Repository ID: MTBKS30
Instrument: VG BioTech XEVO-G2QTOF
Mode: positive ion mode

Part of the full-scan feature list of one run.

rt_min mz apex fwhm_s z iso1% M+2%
13.19 98.511 2.7e2 5 - - -
13.19 172.959 1.6e2 7 - - -
13.19 131.928 1.4e2 7 - - -
13.19 147.931 1.2e2 9 - - -
13.19 111.971 1.2e2 12 - - -
13.20 169.979 3.7e2 5 - - -
13.20 234.946 2.0e2 5 - - -
13.20 114.973 1.4e2 13 - - -
13.20 196.000 1.2e2 5 - - -
13.21 199.991 3.3e2 5 - - -
13.22 156.963 2.2e2 6 - - -
13.22 128.967 1.3e2 9 - - -
13.22 303.886 1.2e2 8 - - -
13.25 96.961 3.5e2 14 - - -
13.25 125.962 1.2e2 4 - - -
13.26 200.969 1.8e2 3 - - -
13.26 183.965 1.8e2 8 - - -
13.26 148.978 1.3e2 5 - - -
13.27 142.957 2.4e2 8 - - -
13.27 131.972 1.5e2 5 - - -
13.28 137.964 1.2e2 4 - - -
13.29 128.971 2.2e2 16 - - -
13.30 143.963 2.9e2 2 - - -
13.30 117.933 2.3e2 11 - - -
13.30 112.954 1.7e2 12 - - -
13.31 98.512 1.8e2 8 - - -
13.31 241.890 1.2e2 4 - - -
13.32 184.964 1.4e2 4 - - -
13.32 125.961 1.3e2 5 - - -
13.32 304.880 1.2e2 3 - - -
13.33 111.983 1.3e2 5 - - -
13.34 258.883 2.0e2 5 - - -
13.34 187.959 1.7e2 4 - - -
13.34 275.892 1.6e2 5 - - -
13.35 183.990 1.5e2 7 - - -
13.36 169.976 3.5e2 9 - - -
13.39 156.966 3.8e2 8 - - -
13.39 163.941 2.2e2 8 - - -
13.39 131.967 1.5e2 5 - - -
13.39 154.965 3.1e2 6 - - -
13.39 111.022 1.4e2 2 - - -
13.39 187.965 1.2e2 5 - - -
13.41 142.965 2.1e2 6 - - -
13.41 210.928 1.6e2 9 - - -
13.42 143.958 6.8e2 17 - - -
13.42 114.969 1.4e2 6 - - -
13.43 202.950 2.3e2 4 - - -
13.45 258.888 3.3e2 13 - - -
13.45 182.965 3.2e2 8 - - -
13.45 142.961 4.1e2 6 - - -
13.45 118.940 3.3e2 3 - - -
13.45 145.928 3.0e2 14 - - -
13.46 145.956 2.1e2 16 - - -
13.46 156.964 2.1e2 8 - - -
13.46 241.884 1.2e2 8 - - -
13.47 110.021 1.9e2 2 - - -
13.47 275.890 1.8e2 3 - - -
13.48 183.987 1.9e2 4 - - -
13.48 184.959 1.4e2 2 - - -
13.48 155.967 1.2e2 5 - - -
13.49 202.948 1.4e2 7 - - -
13.49 186.986 1.2e2 5 - - -
13.52 180.991 1.5e2 6 - - -
13.53 114.964 1.2e2 5 - - -
13.53 169.974 1.8e2 1 - - -
13.54 139.963 5.4e2 22 - - -
13.54 136.954 1.4e2 4 - - -
13.54 304.895 1.2e2 6 - - -
13.55 161.967 1.3e2 3 - - -
13.56 159.961 3.2e2 5 - - -
13.56 187.962 1.8e2 3 - - -
13.56 89.939 1.4e2 6 - - -
13.57 96.964 1.2e2 2 - - -
13.58 154.961 1.7e2 2 - - -
13.58 153.128 1.5e2 8 - - -
13.59 131.929 1.5e2 6 - - -
13.59 241.883 2.2e2 7 - - -
13.59 258.883 1.9e2 8 - - -
13.59 171.992 1.7e2 6 - - -
13.60 145.930 2.7e2 10 - - -
13.60 145.954 1.9e2 5 - - -
13.60 114.972 1.2e2 3 - - -
13.60 140.995 1.6e2 9 - - -
13.60 128.969 1.4e2 2 - - -
13.60 187.965 1.3e2 2 - - -
13.61 112.955 1.5e2 2 - - -
13.61 186.981 1.4e2 5 - - -
13.61 89.935 1.2e2 4 - - -
13.62 164.947 1.5e2 4 - - -
13.62 143.962 5.4e2 2 - - -
13.62 142.959 5.1e2 1 - - -
13.62 163.940 4.6e2 16 - - -
13.63 131.970 2.0e2 3 - - -
13.63 112.955 1.4e2 4 - - -
13.63 200.971 1.1e2 7 - - -
13.64 117.934 3.5e2 9 - - -
13.64 136.952 3.2e2 3 - - -
13.64 183.976 1.3e2 3 - - -
13.64 128.972 1.2e2 3 - - -
13.67 143.958 5.3e2 15 - - -
13.67 184.981 2.0e2 6 - - -
13.67 154.990 1.7e2 5 - - -
13.68 107.950 2.8e2 6 - - -
13.68 183.986 1.3e2 4 - - -
13.69 188.962 1.2e2 2 - - -
13.69 241.891 1.2e2 2 - - -
13.69 117.937 2.4e2 3 - - -
13.69 171.996 1.9e2 5 - - -
13.69 408.794 1.2e2 2 - - -
13.70 139.961 4.3e2 5 - - -
13.70 199.989 1.6e2 2 - - -
13.70 159.956 1.4e2 2 - - -
13.70 142.955 1.5e2 3 - - -
13.71 169.979 1.6e2 2 - - -
13.73 100.932 1.9e2 3 - - -
13.73 193.922 1.3e2 2 - - -
13.73 161.973 1.2e2 8 - - -
13.74 136.953 3.4e2 11 - - -
13.74 145.955 2.0e2 1 - - -
13.74 146.958 1.3e2 2 - - -
13.75 183.969 1.6e2 2 - - -
13.75 263.869 1.1e2 3 - - -
13.75 184.985 2.9e2 3 - - -
13.75 263.865 1.5e2 4 - - -
13.75 131.928 1.5e2 1 - - -
13.77 107.951 2.8e2 2 - - -
13.77 140.996 1.1e2 5 - - -
13.77 116.945 1.1e2 4 - - -
13.77 143.955 3.6e2 3 - - -
13.77 139.958 2.9e2 4 1 9 -
13.78 258.887 2.1e2 5 - - -
13.78 280.867 1.2e2 4 - - -
13.78 146.934 3.0e2 6 - - -
13.78 136.946 1.3e2 4 - - -
13.79 142.953 1.8e2 4 - - -
13.79 193.930 1.2e2 4 - - -
13.82 100.932 1.7e2 7 - - -
13.82 182.961 1.2e2 5 - - -
13.82 187.962 1.5e2 4 - - -
13.83 184.987 2.3e2 4 - - -
13.83 161.963 1.5e2 3 - - -
13.83 153.128 1.5e2 3 - - -
13.83 107.947 2.5e2 4 - - -
13.84 186.982 1.8e2 2 - - -
13.84 142.959 4.5e2 2 - - -
13.84 156.960 1.2e2 3 - - -
13.85 96.960 1.6e2 7 - - -
13.85 147.932 1.2e2 3 - - -
13.86 172.976 1.3e2 2 - - -
13.87 145.955 2.2e2 6 - - -
13.87 164.947 3.1e2 6 - - -
13.87 145.934 1.1e2 8 - - -
13.88 146.937 5.3e2 15 - - -
13.88 142.961 4.3e2 2 - - -
13.89 182.956 2.0e2 2 - - -
13.89 287.889 1.6e2 3 - - -
13.89 200.971 1.3e2 2 - - -
13.89 157.972 1.2e2 3 - - -
13.89 171.991 1.1e2 3 - - -
13.89 131.929 1.2e2 5 - - -
13.91 184.984 2.3e2 4 - - -
13.91 145.954 2.1e2 5 - - -
13.91 136.957 1.7e2 2 - - -
13.91 169.979 1.2e2 2 - - -
13.92 258.884 2.2e2 2 - - -
13.92 182.960 2.3e2 2 - - -
13.93 140.995 1.4e2 6 - - -
13.93 97.968 4.7e2 20 - - -
13.93 143.956 3.2e2 4 - - -
13.93 156.961 1.3e2 5 - - -
13.94 145.928 2.3e2 5 - - -
13.94 145.957 1.4e2 5 - - -
13.97 184.988 2.2e2 5 - - -
13.97 184.982 1.8e2 4 - - -
13.98 156.966 2.1e2 4 - - -
13.98 163.967 1.4e2 5 - - -
13.98 235.867 1.3e2 4 - - -
13.99 154.966 1.6e2 6 - - -
14.00 145.930 3.5e2 6 - - -
14.01 143.954 2.2e2 2 - - -
14.01 187.960 1.9e2 3 - - -
14.01 161.967 1.9e2 3 - - -
14.01 182.963 1.5e2 3 - - -
14.02 145.924 1.6e2 4 - - -
14.04 147.930 1.3e2 3 - - -
14.05 182.960 1.5e2 2 - - -
14.06 145.956 1.9e2 5 - - -
14.06 117.934 3.9e2 2 - - -
14.08 184.983 2.0e2 1 - - -
14.08 149.931 1.2e2 2 - - -
14.08 241.884 1.5e2 2 - - -
14.09 164.943 1.7e2 5 - - -
14.09 156.966 2.2e2 4 - - -
14.09 153.126 1.3e2 3 - - -
14.12 184.988 2.8e2 4 - - -
14.13 117.937 4.0e2 6 - - -
14.13 145.927 1.8e2 3 - - -
14.13 142.954 1.6e2 3 - - -
14.14 97.966 2.1e2 2 - - -
14.14 235.871 1.7e2 2 - - -
14.15 107.952 1.7e2 5 - - -
14.16 149.931 1.5e2 2 - - -
14.16 100.931 1.8e2 3 - - -
14.17 186.959 6.7e2 2 1 21 -
14.17 184.984 1.9e2 4 - - -
14.17 145.953 1.2e2 4 - - -
14.19 241.887 1.2e2 4 - - -
14.20 164.948 2.4e2 2 - - -
14.20 159.960 2.0e2 3 - - -
14.21 142.963 2.2e2 4 - - -
14.21 136.948 1.6e2 3 - - -
14.21 258.882 1.4e2 3 - - -
14.22 163.936 2.6e2 2 - - -
14.22 202.957 1.3e2 3 - - -
14.22 161.966 1.4e2 2 - - -
14.23 107.950 2.7e2 10 - - -
14.23 96.961 2.0e2 2 - - -
14.23 159.968 6.0e2 22 - - -
14.23 156.963 2.3e2 4 - - -
14.24 241.882 1.6e2 4 - - -
14.25 142.958 2.6e2 4 - - -
14.25 184.991 1.1e2 4 - - -
14.27 97.967 2.7e2 3 - - -
14.28 184.986 3.5e2 3 - - -
14.28 169.976 1.2e2 3 - - -
14.28 156.969 1.2e2 3 - - -
14.29 145.930 3.0e2 8 - - -
14.30 112.957 1.5e2 2 - - -
14.30 235.871 1.2e2 2 - - -
14.32 125.986 1.2e2 2 - - -
14.33 143.958 4.3e2 3 - - -
14.33 171.990 2.0e2 2 - - -
14.34 117.932 2.7e2 4 - - -
14.34 146.939 2.6e2 3 - - -
14.34 263.867 1.3e2 4 - - -
14.35 182.991 2.0e2 2 - - -
14.35 184.982 2.3e2 2 - - -
14.35 164.945 1.5e2 6 - - -
14.36 182.984 5.9e2 13 - - -
14.36 145.954 1.6e2 3 - - -
14.36 125.987 1.3e2 3 - - -
14.37 145.927 3.1e2 3 - - -
14.37 136.953 2.2e2 5 - - -
14.37 112.955 1.4e2 3 - - -
14.38 128.971 1.2e2 7 - - -
14.38 147.932 1.4e2 2 - - -
14.38 96.962 1.4e2 2 - - -
14.43 143.959 4.8e2 5 - - -
14.43 184.987 2.6e2 6 - - -
14.43 171.996 1.8e2 5 - - -
14.43 140.994 1.4e2 4 - - -
14.43 182.959 1.3e2 11 - - -
14.43 89.937 1.2e2 5 - - -
14.43 161.969 1.2e2 5 - - -
14.44 136.952 2.6e2 4 - - -
14.44 258.885 1.5e2 4 - - -
14.44 149.929 1.4e2 1 - - -
14.45 107.949 3.4e2 5 - - -
14.45 96.960 2.3e2 5 - - -
14.45 97.972 1.3e2 6 - - -
14.46 143.956 2.6e2 6 - - -
14.47 113.963 5.0e2 9 1 14 -
14.47 142.964 2.2e2 2 - - -
14.47 143.962 2.1e2 2 - - -
14.47 117.938 1.8e2 2 - - -
14.48 159.964 3.1e2 2 - - -
14.49 146.937 2.4e2 1 - - -
14.49 145.955 1.7e2 4 - - -
14.50 145.930 2.9e2 8 - - -
14.50 117.931 2.4e2 5 - - -
14.50 156.966 1.9e2 4 - - -
14.51 142.961 3.5e2 13 - - -
14.51 163.941 5.3e2 8 - - -
14.51 100.930 1.6e2 1 - - -
14.52 184.982 1.5e2 4 - - -
14.52 154.964 1.2e2 3 - - -
14.53 164.947 1.3e2 2 - - -
14.53 158.006 1.2e2 4 - - -
14.53 146.937 2.0e2 5 - - -
14.53 161.971 1.8e2 3 - - -
14.55 182.963 1.3e2 4 - - -
14.58 96.961 2.6e2 6 - - -
14.59 156.967 2.0e2 5 - - -
14.60 97.968 2.4e2 7 - - -
14.60 147.932 1.4e2 6 - - -
14.60 223.063 1.3e2 2 - - -
14.61 159.967 4.9e2 2 - - -
14.62 145.930 3.8e2 7 - - -
14.62 161.972 1.4e2 2 - - -
14.63 182.962 1.6e2 2 - - -
14.63 159.958 1.9e2 3 - - -
14.63 153.124 1.6e2 3 - - -
14.63 140.996 1.2e2 1 - - -
14.64 241.890 1.4e2 2 - - -
14.64 258.883 1.9e2 3 - - -
14.64 145.957 1.6e2 6 - - -
14.65 143.958 4.0e2 8 - - -
14.66 114.971 1.2e2 3 - - -
14.67 187.958 1.2e2 6 - - -
14.68 159.970 3.5e2 3 - - -
14.68 161.967 1.6e2 5 - - -
14.70 159.963 3.5e2 5 - - -
14.70 136.951 1.4e2 10 - - -
14.70 139.989 1.4e2 3 - - -
14.73 171.992 1.7e2 3 - - -
14.74 275.890 1.2e2 3 - - -
14.74 145.926 1.6e2 4 - - -
14.75 182.959 1.4e2 5 - - -
14.75 145.934 1.3e2 4 - - -
14.76 156.964 2.0e2 6 - - -
14.76 96.961 2.0e2 6 - - -
14.77 97.972 2.0e2 3 - - -
14.77 146.934 1.7e2 4 - - -
14.77 145.950 1.1e2 2 - - -
14.78 128.971 1.6e2 3 - - -
14.78 182.986 4.6e2 14 - - -
14.78 258.887 1.5e2 3 - - -
14.80 158.003 1.3e2 2 - - -
14.81 184.981 1.8e2 1 - - -
14.81 145.955 1.3e2 7 - - -
14.81 139.963 3.3e2 8 - - -
14.81 107.947 1.4e2 1 - - -
14.82 118.944 4.4e2 1 - - -
14.82 159.974 1.7e2 4 - - -
14.82 139.958 2.0e2 2 - - -
14.84 182.983 4.8e2 5 - - -
14.85 97.970 2.2e2 3 - - -
14.85 139.968 1.6e2 4 - - -
14.88 142.957 1.2e2 3 - - -
14.88 112.957 1.2e2 3 - - -
14.88 258.887 1.4e2 4 - - -
14.89 136.953 1.7e2 5 - - -
14.89 171.993 1.8e2 2 - - -
14.89 156.969 1.8e2 8 - - -
14.90 96.961 2.1e2 7 - - -
14.91 117.936 2.6e2 2 - - -
14.91 143.962 2.4e2 8 - - -
14.91 164.949 1.3e2 2 - - -
14.92 96.957 1.7e2 3 - - -
14.93 107.950 2.6e2 2 - - -
14.93 186.979 1.2e2 3 - - -
14.95 161.970 1.3e2 1 - - -
14.96 223.057 1.2e2 2 - - -
